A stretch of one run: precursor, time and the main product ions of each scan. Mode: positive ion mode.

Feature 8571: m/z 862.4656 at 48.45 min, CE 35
[245.155,276], [665.301,207], [666.141,323], [681.227,338], [694.125,190],
[697.583,185], [700.868,263], [706.144,237], [736.650,120], [747.334,185],
[774.138,561], [788.164,230], [796.398,449], [800.569,82], [807.936,999],
[817.790,582], [822.825,371], [830.154,299], [840.908,206], [844.701,606]

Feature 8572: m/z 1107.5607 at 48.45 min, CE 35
[400.458,89], [488.339,369], [494.809,103], [562.468,161], [923.102,297],
[965.338,194], [983.762,999], [1018.237,312], [1069.207,135], [1089.270,571],
[1098.902,139]

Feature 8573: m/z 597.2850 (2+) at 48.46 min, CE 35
[233.164,22], [278.236,25], [318.187,24], [507.041,48], [509.449,151],
[517.854,89], [523.280,273], [531.821,416], [532.504,67], [552.469,39],
[565.613,43], [566.231,50], [574.703,999], [575.315,315], [579.703,168],
[580.450,61], [583.523,544], [588.291,125], [589.010,38], [876.436,43],
[877.285,25], [916.285,80], [917.409,63], [933.001,25], [1000.248,20],
[1013.383,43], [1014.282,21], [1017.346,36], [1018.315,57], [1034.464,30],
[1044.170,32], [1045.325,100], [1046.405,39], [1062.376,618], [1063.449,224]

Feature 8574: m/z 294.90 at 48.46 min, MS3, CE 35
[108.943,47], [115.011,90], [127.003,35], [144.921,176], [155.936,28],
[162.970,308], [174.701,37], [199.050,95], [216.762,287], [222.934,103],
[240.650,107], [241.273,28], [258.343,60], [259.025,999], [276.888,932]

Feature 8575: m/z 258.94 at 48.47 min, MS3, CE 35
[96.944,120], [110.917,58], [126.857,380], [144.927,236], [163.098,42],
[177.117,42], [181.018,38], [198.974,123], [222.297,204], [222.950,937],
[229.551,41], [240.982,999]

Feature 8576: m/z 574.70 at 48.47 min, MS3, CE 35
[183.252,21], [233.078,196], [278.205,26], [404.956,42], [444.791,29],
[458.914,27], [480.079,23], [486.343,65], [487.233,29], [495.198,100],
[500.314,173], [507.003,30], [509.289,999], [511.697,35], [515.804,29],
[517.354,45], [518.412,29], [523.133,36], [530.279,99], [531.743,51],
[538.977,31], [542.932,102], [551.645,145], [552.409,54], [556.787,107],
[557.406,177], [560.747,22], [565.831,318]

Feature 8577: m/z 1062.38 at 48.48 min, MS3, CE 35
[330.842,33], [387.386,30], [664.289,49], [712.979,39], [722.342,40],
[740.395,72], [757.199,382], [767.301,235], [785.341,493], [802.279,206],
[891.274,84], [902.548,81], [917.343,142], [929.452,113], [935.635,213],
[936.788,54], [945.344,46], [963.180,42], [991.741,129], [1016.497,201],
[1027.169,174], [1034.355,489], [1044.348,999], [1045.358,687]

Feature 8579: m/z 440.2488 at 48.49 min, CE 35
[144.829,24], [162.850,79], [198.910,21], [216.964,66], [222.862,34],
[225.097,36], [237.196,34], [241.089,84], [242.995,98], [255.096,33],
[258.892,450], [272.998,74], [277.053,149], [294.893,999], [308.027,20],
[312.375,32], [312.998,36], [422.652,49]

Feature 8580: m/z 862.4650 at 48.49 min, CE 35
[286.908,315], [315.313,566], [487.372,671], [584.405,274], [690.148,999],
[699.416,290], [707.395,839], [819.652,566], [844.109,794], [845.717,294]

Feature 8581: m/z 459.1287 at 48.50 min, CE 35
[255.056,999]

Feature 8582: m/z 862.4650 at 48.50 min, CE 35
[407.237,132], [418.357,292], [441.185,262], [545.525,101], [590.503,999],
[615.388,131], [622.546,161], [631.065,351], [708.260,434], [723.989,234],
[734.393,357], [739.552,172], [787.309,182], [798.979,271], [811.911,112],
[828.284,182], [841.521,222], [845.705,180], [848.175,122]

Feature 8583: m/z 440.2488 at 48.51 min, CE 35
[162.886,54], [217.050,47], [225.075,34], [240.903,61], [242.959,72],
[255.208,33], [258.852,360], [259.955,87], [273.022,72], [276.796,99],
[294.880,999], [295.991,147], [312.918,64], [404.749,68], [405.730,26],
[422.708,96]

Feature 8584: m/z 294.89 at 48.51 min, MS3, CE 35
[126.988,83], [144.947,22], [162.847,416], [198.963,125], [216.827,525],
[234.638,67], [241.057,392], [258.459,175], [259.060,999], [276.590,297],
[277.232,486]

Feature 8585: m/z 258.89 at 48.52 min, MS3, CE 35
[118.967,51], [181.064,44], [199.053,59], [214.714,114], [222.671,723],
[240.574,512], [241.187,999]

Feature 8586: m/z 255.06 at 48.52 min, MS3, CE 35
[136.952,502], [145.029,72], [155.039,27], [164.956,26], [181.123,67],
[185.221,37], [199.130,999], [209.067,31], [211.141,65], [213.240,54],
[227.142,502], [237.154,179]

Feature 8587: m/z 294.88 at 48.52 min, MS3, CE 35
[126.664,95], [144.517,51], [145.301,375], [162.583,204], [163.224,154],
[216.938,334], [222.987,182], [228.815,54], [241.140,446], [258.903,999],
[276.383,290], [277.043,951]

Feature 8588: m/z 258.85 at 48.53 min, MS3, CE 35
[96.856,113], [127.123,603], [144.914,426], [206.676,223], [222.891,642],
[240.963,999]

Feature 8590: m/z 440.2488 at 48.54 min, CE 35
[144.937,29], [162.847,106], [216.952,87], [222.890,43], [225.204,44],
[237.148,29], [241.079,74], [243.068,98], [255.167,31], [258.968,380],
[272.993,83], [277.020,127], [294.888,999], [308.047,21], [312.917,52],
[404.927,60], [422.948,21]

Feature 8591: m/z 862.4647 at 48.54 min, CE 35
[387.127,430], [579.875,908], [588.507,289], [653.657,488], [679.276,238],
[715.255,401], [751.413,242], [820.104,999], [852.268,433]

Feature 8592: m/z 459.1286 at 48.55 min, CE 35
[255.097,999]

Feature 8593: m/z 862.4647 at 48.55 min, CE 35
[621.508,252], [652.498,119], [658.481,169], [713.902,193], [820.538,999],
[838.801,265]

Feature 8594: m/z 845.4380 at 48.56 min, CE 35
[376.217,190], [475.170,146], [557.228,497], [611.331,411], [677.210,347],
[687.395,473], [731.283,133], [772.027,157], [785.379,720], [791.524,371],
[793.603,363], [799.227,278], [827.231,999]

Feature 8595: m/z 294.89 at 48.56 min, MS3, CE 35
[74.496,30], [114.845,23], [126.814,39], [144.865,67], [162.911,84],
[213.143,20], [216.861,185], [223.083,20], [240.967,160], [257.547,27],
[258.381,85], [259.043,999], [276.719,746]

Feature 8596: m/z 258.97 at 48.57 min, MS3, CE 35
[96.925,364], [114.959,57], [119.961,38], [139.009,38], [162.811,76],
[183.326,60], [193.107,76], [201.323,234], [222.974,922], [241.094,999]

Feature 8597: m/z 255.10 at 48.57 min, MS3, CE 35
[137.017,455], [144.941,77], [152.917,30], [156.928,47], [165.026,42],
[171.025,22], [181.124,33], [184.986,61], [199.127,999], [209.105,44],
[211.053,49], [212.934,22], [227.110,602], [237.103,332]

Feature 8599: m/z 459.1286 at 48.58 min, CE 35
[255.065,999]

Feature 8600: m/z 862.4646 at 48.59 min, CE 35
[350.758,276], [459.364,454], [476.221,92], [482.386,261], [576.129,240],
[644.284,261], [669.570,191], [672.542,324], [684.258,404], [687.375,209],
[698.494,215], [734.221,752], [810.028,922], [841.402,400], [842.977,999],
[843.645,328], [845.592,561], [852.007,304]

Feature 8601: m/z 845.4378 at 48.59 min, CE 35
[255.080,847], [291.941,680], [312.921,337], [416.733,360], [503.416,325],
[516.526,353], [520.361,507], [597.333,154], [669.573,796], [681.582,478],
[685.255,407], [716.592,223], [723.625,205], [758.180,461], [758.826,273],
[770.513,999], [780.347,356], [798.721,506], [801.316,392], [808.806,252],
[827.174,731]

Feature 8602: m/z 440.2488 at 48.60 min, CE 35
[145.016,22], [162.874,91], [180.888,26], [207.098,29], [216.885,82],
[225.182,48], [240.904,59], [243.028,81], [244.126,23], [255.233,25],
[258.868,370], [259.912,123], [272.832,61], [276.914,122], [294.899,999],
[295.894,241], [312.810,67], [405.300,28], [422.904,93]

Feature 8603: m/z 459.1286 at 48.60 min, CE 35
[255.063,999], [256.051,243]

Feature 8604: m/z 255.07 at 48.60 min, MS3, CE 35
[136.995,384], [144.985,110], [148.827,30], [156.885,39], [165.057,54],
[181.135,33], [184.976,53], [199.100,999], [209.217,40], [210.068,21],
[211.113,26], [213.137,33], [227.049,559], [237.170,139]

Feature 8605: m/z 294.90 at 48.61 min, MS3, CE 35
[114.991,121], [126.840,70], [132.860,83], [145.140,112], [162.847,78],
[199.123,57], [216.834,290], [222.934,43], [239.010,101], [241.018,224],
[259.027,999], [276.397,250], [277.018,833]

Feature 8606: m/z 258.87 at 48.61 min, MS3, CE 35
[222.794,999], [241.062,567]

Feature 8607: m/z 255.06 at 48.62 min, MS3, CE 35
[132.902,25], [136.922,501], [144.932,103], [148.975,22], [156.967,47],
[164.977,30], [171.111,28], [181.000,47], [185.075,52], [199.013,999],
[200.227,20], [209.026,60], [211.116,67], [227.049,597], [228.078,31],
[237.102,267]

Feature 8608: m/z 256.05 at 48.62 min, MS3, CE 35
[109.002,21], [136.908,709], [138.005,205], [145.065,149], [157.942,51],
[181.039,57], [182.065,23], [185.081,79], [199.073,999], [200.119,568],
[209.090,53], [210.104,43], [211.213,72], [212.055,46], [212.902,35],
[227.124,735], [228.107,355], [237.046,230], [238.042,191]

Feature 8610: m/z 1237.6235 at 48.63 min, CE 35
[994.764,760], [1110.654,556], [1141.177,999]

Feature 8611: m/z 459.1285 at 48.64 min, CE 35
[255.100,999], [256.127,79]

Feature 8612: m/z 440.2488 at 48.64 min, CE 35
[144.960,33], [162.848,52], [207.203,33], [216.915,85], [222.931,27],
[225.157,32], [237.091,37], [240.867,73], [241.972,27], [243.076,67],
[255.061,21], [258.880,335], [259.998,113], [272.901,69], [276.828,91],
[278.047,32], [294.917,999], [296.084,224], [312.847,67], [404.832,57],
[405.857,36], [422.147,31], [423.046,103]

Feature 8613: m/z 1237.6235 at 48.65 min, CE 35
[539.275,101], [596.715,107], [1073.437,999], [1217.317,421]

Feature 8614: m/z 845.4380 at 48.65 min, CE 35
[412.453,487], [414.818,861], [621.419,344], [699.806,999], [701.232,217],
[827.306,426]

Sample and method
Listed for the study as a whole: food metagenome, blank sample
Mass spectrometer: LTQ-FT (Thermo Fisher Scientific)
Run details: organism: food metagenome; food: Tofu
Study: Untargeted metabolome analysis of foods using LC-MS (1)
